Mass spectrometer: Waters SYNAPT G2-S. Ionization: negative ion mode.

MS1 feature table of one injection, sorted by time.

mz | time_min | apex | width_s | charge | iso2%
335.225 | 12.87 | 2.3e2 | 31 | - | -
172.062 | 12.87 | 2.2e2 | 23 | - | -
454.971 | 12.89 | 2.5e2 | 11 | - | -
266.150 | 12.91 | 2.8e2 | 16 | - | -
209.079 | 12.91 | 2.3e2 | 14 | - | -
861.585 | 12.91 | 2.2e2 | 15 | - | -
438.979 | 12.93 | 3.4e2 | 13 | - | -
809.558 | 12.94 | 3.3e2 | 5 | - | -
231.015 | 12.96 | 2.4e2 | 17 | - | -
808.546 | 12.98 | 3.5e2 | 17 | - | -
407.189 | 12.98 | 2.2e2 | 15 | - | -
130.041 | 13.02 | 4.1e2 | 25 | - | -
365.235 | 13.04 | 3.7e2 | 9 | - | -
327.128 | 13.04 | 2.8e2 | 11 | - | -
282.992 | 13.04 | 2.1e2 | 15 | - | -
439.380 | 13.06 | 5.0e2 | 6 | - | -
353.199 | 13.06 | 4.4e2 | 11 | - | -
681.535 | 13.06 | 3.8e2 | 10 | - | -
365.238 | 13.07 | 3.8e2 | 14 | - | -
200.998 | 13.09 | 3.4e2 | 8 | - | -
349.007 | 13.11 | 3.0e2 | 9 | - | -
481.428 | 13.11 | 2.6e2 | 11 | - | -
208.990 | 13.13 | 2.2e2 | 7 | - | -
266.152 | 13.14 | 2.9e2 | 19 | - | -
252.041 | 13.16 | 4.2e2 | 10 | - | -
103.014 | 13.18 | 6.3e2 | 13 | - | -
483.273 | 13.18 | 3.6e2 | 14 | - | -
229.019 | 13.18 | 2.7e2 | 11 | - | -
541.034 | 13.18 | 2.3e2 | 22 | - | -
407.187 | 13.18 | 2.3e2 | 21 | - | -
148.052 | 13.18 | 2.1e2 | 20 | - | -
188.986 | 13.22 | 2.3e2 | 6 | - | -
209.029 | 13.24 | 4.8e2 | 11 | - | -
353.201 | 13.26 | 4.0e2 | 6 | - | -
450.918 | 13.26 | 3.3e2 | 8 | - | -
339.200 | 13.27 | 3.2e3 | 27 | 1 | -
140.940 | 13.27 | 8.9e2 | 12 | - | -
109.934 | 13.27 | 2.8e2 | 3 | - | -
182.950 | 13.29 | 2.5e3 | 9 | - | -
100.933 | 13.29 | 4.1e2 | 12 | - | -
144.922 | 13.29 | 3.1e2 | 10 | - | -
454.952 | 13.31 | 4.3e3 | 3 | - | -
160.018 | 13.31 | 4.0e3 | 3 | - | -
306.920 | 13.31 | 3.9e3 | 4 | - | -
336.030 | 13.31 | 3.4e3 | 3 | - | -
383.082 | 13.31 | 3.4e3 | 3 | - | -
206.985 | 13.31 | 3.3e3 | 3 | - | -
199.006 | 13.31 | 3.2e3 | 3 | - | -
258.992 | 13.31 | 3.2e3 | 5 | 1 | -
136.891 | 13.31 | 3.1e3 | 3 | - | -
470.947 | 13.31 | 3.0e3 | 7 | - | -
428.960 | 13.31 | 2.9e3 | 4 | - | -
269.044 | 13.31 | 2.9e3 | 4 | - | -
336.910 | 13.31 | 2.8e3 | 4 | - | -
450.922 | 13.31 | 2.8e3 | 4 | - | -
434.947 | 13.31 | 2.8e3 | 7 | - | -
215.002 | 13.31 | 2.6e3 | 3 | 2 | -
440.955 | 13.31 | 2.4e3 | 3 | 1 | -
231.015 | 13.31 | 2.3e3 | 3 | - | -
208.993 | 13.31 | 2.2e3 | 3 | - | -
206.977 | 13.31 | 2.2e3 | 5 | - | -
121.029 | 13.31 | 2.1e3 | 5 | - | -
377.070 | 13.31 | 2.1e3 | 4 | - | -
334.011 | 13.31 | 2.0e3 | 3 | - | -
354.037 | 13.31 | 2.0e3 | 3 | - | -
436.962 | 13.31 | 1.9e3 | 3 | - | -
322.894 | 13.31 | 1.9e3 | 4 | - | -
402.004 | 13.31 | 1.8e3 | 3 | - | -
176.013 | 13.31 | 1.7e3 | 3 | - | -
116.928 | 13.31 | 1.5e3 | 7 | - | -
354.990 | 13.31 | 1.5e3 | 3 | - | -
200.985 | 13.31 | 1.4e3 | 6 | - | -
485.020 | 13.31 | 1.2e3 | 7 | - | -
179.882 | 13.31 | 1.1e3 | 3 | - | -
125.025 | 13.31 | 1.1e3 | 3 | - | -
214.973 | 13.31 | 1.1e3 | 5 | - | -
450.941 | 13.31 | 1.0e3 | 3 | - | -
223.989 | 13.31 | 9.8e2 | 3 | - | -
529.067 | 13.31 | 9.0e2 | 5 | - | -
466.917 | 13.31 | 8.7e2 | 3 | - | -
201.496 | 13.31 | 8.5e2 | 4 | - | -
222.980 | 13.31 | 8.5e2 | 3 | - | -
195.044 | 13.31 | 8.2e2 | 4 | - | -
395.008 | 13.31 | 8.2e2 | 3 | - | -
525.036 | 13.31 | 7.9e2 | 8 | - | -
359.000 | 13.31 | 7.6e2 | 6 | - | -
236.006 | 13.31 | 7.4e2 | 3 | - | -
139.040 | 13.31 | 7.1e2 | 3 | - | -
479.010 | 13.31 | 7.1e2 | 3 | - | -
181.005 | 13.31 | 6.9e2 | 3 | - | -
119.050 | 13.31 | 6.3e2 | 3 | - | -
383.044 | 13.31 | 5.7e2 | 3 | - | -
168.989 | 13.31 | 5.6e2 | 4 | - | -
174.996 | 13.31 | 5.2e2 | 7 | - | -
370.985 | 13.31 | 4.4e2 | 4 | - | -
539.051 | 13.31 | 3.9e2 | 3 | - | -
541.028 | 13.31 | 3.8e2 | 6 | - | -
236.977 | 13.31 | 3.6e2 | 5 | - | -
555.044 | 13.31 | 3.6e2 | 3 | - | -
228.981 | 13.31 | 3.5e2 | 9 | - | -
394.005 | 13.31 | 3.4e2 | 4 | - | -
189.002 | 13.31 | 2.4e2 | 8 | - | -
280.974 | 13.33 | 1.3e3 | 6 | - | -
396.890 | 13.33 | 7.0e2 | 6 | - | -
412.865 | 13.33 | 5.6e2 | 4 | - | -
595.286 | 13.33 | 2.8e2 | 6 | - | -
599.322 | 13.33 | 2.7e2 | 5 | - | -
129.976 | 13.33 | 2.4e2 | 6 | - | -
112.985 | 13.34 | 4.2e3 | 4 | - | -
171.958 | 13.34 | 2.5e2 | 6 | - | -
322.886 | 13.39 | 2.3e3 | 4 | - | -
146.961 | 13.39 | 1.3e3 | 10 | - | -
232.891 | 13.39 | 1.0e3 | 4 | - | -
130.966 | 13.41 | 3.9e3 | 11 | - | -
500.227 | 13.41 | 1.6e3 | 11 | 2 | -
310.871 | 13.41 | 3.7e2 | 15 | - | -
955.456 | 13.42 | 2.7e3 | 11 | 1 | 18
977.437 | 13.42 | 2.9e2 | 10 | - | -
463.944 | 13.42 | 2.7e2 | 8 | - | -
218.983 | 13.42 | 2.4e2 | 13 | - | -
455.360 | 13.42 | 2.3e2 | 7 | - | -
500.732 | 13.46 | 6.4e2 | 9 | - | -
116.928 | 13.47 | 8.6e2 | 6 | - | -
170.885 | 13.47 | 2.1e2 | 10 | - | -
529.067 | 13.49 | 6.6e2 | 6 | - | -
164.927 | 13.49 | 5.0e2 | 11 | - | -
212.983 | 13.49 | 3.2e2 | 22 | - | -
160.017 | 13.49 | 2.5e2 | 9 | - | -
218.997 | 13.51 | 1.2e3 | 8 | - | -
166.000 | 13.51 | 6.9e2 | 7 | 2 | -
258.991 | 13.51 | 5.8e2 | 10 | - | -
200.986 | 13.51 | 4.7e2 | 8 | - | -
333.006 | 13.51 | 3.1e2 | 9 | - | -
253.050 | 13.51 | 2.1e2 | 10 | - | -
199.996 | 13.53 | 3.9e3 | 8 | 2 | -
321.044 | 13.53 | 1.4e3 | 7 | - | -
205.979 | 13.53 | 1.1e3 | 7 | 2 | -
422.982 | 13.53 | 9.5e2 | 6 | - | -
200.995 | 13.53 | 5.5e2 | 8 | - | -
401.002 | 13.53 | 5.4e2 | 7 | - | -
207.994 | 13.53 | 5.2e2 | 10 | - | -
213.975 | 13.53 | 4.9e2 | 5 | - | -
337.038 | 13.53 | 4.8e2 | 6 | - | -
206.974 | 13.53 | 3.2e2 | 7 | - | -
320.037 | 13.53 | 3.2e2 | 7 | - | -
252.043 | 13.53 | 3.2e2 | 9 | - | -
199.006 | 13.53 | 2.5e2 | 7 | - | -
283.986 | 13.53 | 2.4e2 | 9 | - | -
121.029 | 13.53 | 2.3e2 | 8 | - | -
353.032 | 13.53 | 2.3e2 | 5 | - | -
215.000 | 13.53 | 2.1e2 | 7 | - | -
336.031 | 13.53 | 2.1e2 | 7 | - | -
160.842 | 13.54 | 7.8e2 | 6 | - | -
162.839 | 13.54 | 4.9e2 | 7 | - | -
204.981 | 13.54 | 4.9e2 | 9 | - | -
186.856 | 13.57 | 5.7e2 | 8 | - | -
173.997 | 13.57 | 4.4e2 | 7 | - | -
208.898 | 13.57 | 3.7e2 | 6 | - | -
310.857 | 13.57 | 3.3e2 | 8 | - | -
188.854 | 13.57 | 2.7e2 | 7 | - | -
210.894 | 13.57 | 2.7e2 | 10 | - | -
180.923 | 13.59 | 5.7e2 | 11 | - | -
182.921 | 13.59 | 4.6e2 | 12 | - | -
296.616 | 13.59 | 3.6e2 | 9 | - | -
180.899 | 13.59 | 2.7e2 | 16 | - | -
187.943 | 13.59 | 2.5e2 | 6 | - | -
215.992 | 13.59 | 2.4e2 | 10 | - | -
411.978 | 13.61 | 9.4e2 | 21 | 1 | -
276.896 | 13.61 | 3.7e2 | 15 | - | -
324.861 | 13.61 | 3.2e2 | 13 | - | -
136.910 | 13.61 | 2.5e2 | 5 | - | -
320.886 | 13.62 | 1.4e3 | 14 | - | -
102.948 | 13.62 | 1.0e3 | 17 | - | -
166.909 | 13.62 | 4.0e2 | 5 | - | -
228.979 | 13.64 | 1.1e3 | 22 | - | -
476.775 | 13.64 | 2.6e2 | 11 | - | -
190.928 | 13.66 | 2.0e3 | 13 | 1 | 5
262.859 | 13.66 | 4.8e2 | 12 | - | -
228.955 | 13.67 | 5.2e2 | 13 | - | -
171.958 | 13.67 | 3.3e2 | 10 | - | -
240.911 | 13.67 | 3.0e2 | 23 | - | -
278.854 | 13.67 | 2.9e2 | 12 | - | -
294.830 | 13.67 | 2.7e2 | 9 | - | -
187.928 | 13.67 | 2.6e2 | 4 | - | -
150.899 | 13.67 | 2.5e2 | 25 | - | -
408.819 | 13.67 | 2.3e2 | 6 | - | -
146.938 | 13.69 | 1.9e3 | 14 | - | -
336.859 | 13.69 | 1.3e3 | 12 | - | -
340.836 | 13.69 | 8.2e2 | 9 | - | -
326.843 | 13.69 | 6.0e2 | 22 | - | -
230.977 | 13.69 | 4.6e2 | 23 | - | -
184.965 | 13.69 | 3.7e2 | 15 | - | -
371.841 | 13.69 | 2.3e2 | 19 | - | -
194.889 | 13.69 | 2.2e2 | 22 | - | -
482.789 | 13.69 | 2.1e2 | 7 | - | -
194.905 | 13.71 | 8.7e2 | 19 | - | -
263.866 | 13.71 | 3.5e2 | 13 | - | -
338.859 | 13.71 | 2.9e2 | 15 | - | -
154.891 | 13.71 | 2.7e2 | 21 | - | -
342.815 | 13.73 | 1.6e3 | 12 | 1 | 17
307.856 | 13.73 | 4.8e2 | 15 | - | -
308.862 | 13.73 | 2.9e2 | 11 | - | -
151.898 | 13.73 | 2.4e2 | 13 | - | -
478.791 | 13.73 | 2.0e2 | 11 | - | -
416.759 | 13.75 | 5.2e2 | 11 | - | -
234.911 | 13.75 | 3.4e2 | 17 | - | -
453.789 | 13.75 | 2.3e2 | 11 | - | -
268.834 | 13.75 | 2.1e2 | 7 | - | -
180.974 | 13.75 | 2.0e2 | 19 | - | -
196.885 | 13.77 | 2.3e3 | 27 | - | -
298.825 | 13.77 | 8.1e2 | 12 | - | -
150.915 | 13.77 | 7.1e2 | 19 | - | -
282.852 | 13.77 | 3.4e2 | 20 | - | -
494.702 | 13.77 | 2.9e2 | 7 | - | -
152.895 | 13.79 | 3.4e3 | 22 | - | -
348.772 | 13.81 | 5.7e2 | 18 | - | -
264.872 | 13.81 | 4.1e2 | 28 | - | -
104.927 | 13.81 | 2.6e2 | 8 | - | -
320.776 | 13.81 | 2.5e2 | 9 | - | -
239.903 | 13.82 | 2.5e2 | 26 | - | -
154.895 | 13.84 | 4.7e2 | 6 | - | -
246.866 | 13.84 | 2.4e2 | 11 | - | -
166.895 | 13.84 | 2.2e2 | 10 | - | -
168.890 | 13.86 | 2.2e3 | 30 | - | -
145.930 | 13.86 | 6.8e2 | 30 | - | -
250.845 | 13.86 | 3.6e2 | 9 | - | -
393.768 | 13.86 | 3.4e2 | 10 | - | -
367.796 | 13.86 | 2.5e2 | 7 | - | -
198.880 | 13.86 | 2.1e2 | 12 | - | -
332.799 | 13.87 | 5.9e2 | 22 | - | -
250.841 | 13.87 | 4.5e2 | 12 | - | -
422.716 | 13.87 | 3.1e2 | 15 | - | -
338.817 | 13.87 | 2.5e2 | 8 | - | -
270.829 | 13.91 | 2.2e3 | 33 | - | -
170.889 | 13.91 | 4.4e2 | 6 | - | -
400.787 | 13.94 | 2.8e2 | 9 | - | -
272.826 | 13.95 | 5.1e2 | 33 | - | -
197.892 | 13.95 | 3.6e2 | 34 | - | -
136.923 | 13.95 | 3.2e2 | 8 | - | -
368.795 | 13.97 | 7.2e2 | 42 | - | -
286.802 | 13.97 | 3.8e2 | 7 | - | -
167.881 | 13.97 | 2.8e2 | 17 | - | -
226.917 | 13.97 | 2.3e2 | 17 | - | -
370.799 | 13.97 | 2.2e2 | 9 | - | -
274.825 | 13.97 | 2.1e2 | 24 | - | -
377.798 | 13.97 | 2.0e2 | 20 | - | -
151.887 | 13.99 | 3.4e2 | 13 | - | -
101.940 | 13.99 | 3.2e2 | 19 | - | -
416.762 | 13.99 | 2.2e2 | 7 | - | -
133.930 | 13.99 | 2.1e2 | 33 | - | -
188.853 | 13.99 | 2.1e2 | 17 | - | -
384.761 | 14.01 | 3.4e2 | 22 | - | -
235.927 | 14.01 | 3.4e2 | 15 | - | -
246.853 | 14.01 | 2.3e2 | 15 | - | -
400.732 | 14.02 | 3.6e2 | 17 | - | -
153.902 | 14.02 | 2.8e2 | 12 | - | -
178.050 | 14.02 | 2.5e2 | 4 | - | -
248.846 | 14.04 | 1.9e3 | 36 | - | -
248.900 | 14.04 | 5.1e2 | 5 | - | -
250.848 | 14.04 | 3.8e2 | 13 | - | -
268.835 | 14.04 | 2.1e2 | 19 | - | -
346.814 | 14.06 | 1.2e3 | 40 | - | -
250.845 | 14.06 | 4.5e2 | 24 | - | -
338.814 | 14.06 | 2.6e2 | 7 | - | -
389.770 | 14.09 | 4.6e2 | 11 | - | -
186.929 | 14.09 | 4.4e2 | 24 | - | -
291.865 | 14.09 | 3.2e2 | 16 | - | -
224.903 | 14.09 | 2.2e2 | 28 | - | -
390.776 | 14.12 | 4.2e2 | 21 | - | -
243.845 | 14.14 | 2.0e2 | 29 | - | -
287.831 | 14.15 | 6.0e2 | 11 | - | -
348.813 | 14.17 | 3.9e2 | 19 | - | -
369.794 | 14.17 | 2.2e2 | 8 | - | -
390.781 | 14.19 | 2.5e2 | 15 | - | -
245.843 | 14.21 | 3.3e2 | 9 | - | -
345.806 | 14.22 | 6.9e2 | 32 | - | -
271.836 | 14.24 | 2.7e2 | 24 | - | -
367.788 | 14.26 | 8.6e2 | 45 | - | -
264.874 | 14.30 | 2.0e2 | 26 | - | -
249.835 | 14.32 | 5.3e2 | 39 | - | -
272.830 | 14.32 | 3.5e2 | 11 | - | -
322.846 | 14.34 | 3.3e2 | 7 | - | -
300.862 | 14.37 | 2.1e2 | 28 | - | -
450.792 | 14.39 | 4.6e2 | 11 | - | -
332.838 | 14.39 | 4.1e2 | 33 | - | -
370.793 | 14.39 | 2.8e2 | 6 | - | -
466.764 | 14.42 | 3.1e2 | 28 | - | -
191.021 | 14.44 | 2.1e2 | 4 | - | -
456.809 | 14.50 | 4.2e2 | 28 | - | -
332.803 | 14.61 | 2.4e2 | 7 | - | -
322.841 | 14.61 | 2.2e2 | 10 | - | -
256.852 | 14.62 | 2.0e2 | 24 | - | -
300.860 | 14.64 | 3.0e2 | 5 | - | -
218.885 | 14.69 | 2.2e2 | 32 | - | -
218.996 | 14.72 | 2.1e2 | 8 | - | -
116.928 | 14.74 | 2.6e2 | 5 | - | -
396.785 | 14.74 | 2.4e2 | 12 | - | -
191.019 | 14.76 | 2.5e2 | 4 | - | -
170.889 | 14.79 | 2.1e2 | 10 | - | -
271.836 | 14.82 | 2.3e2 | 6 | - | -
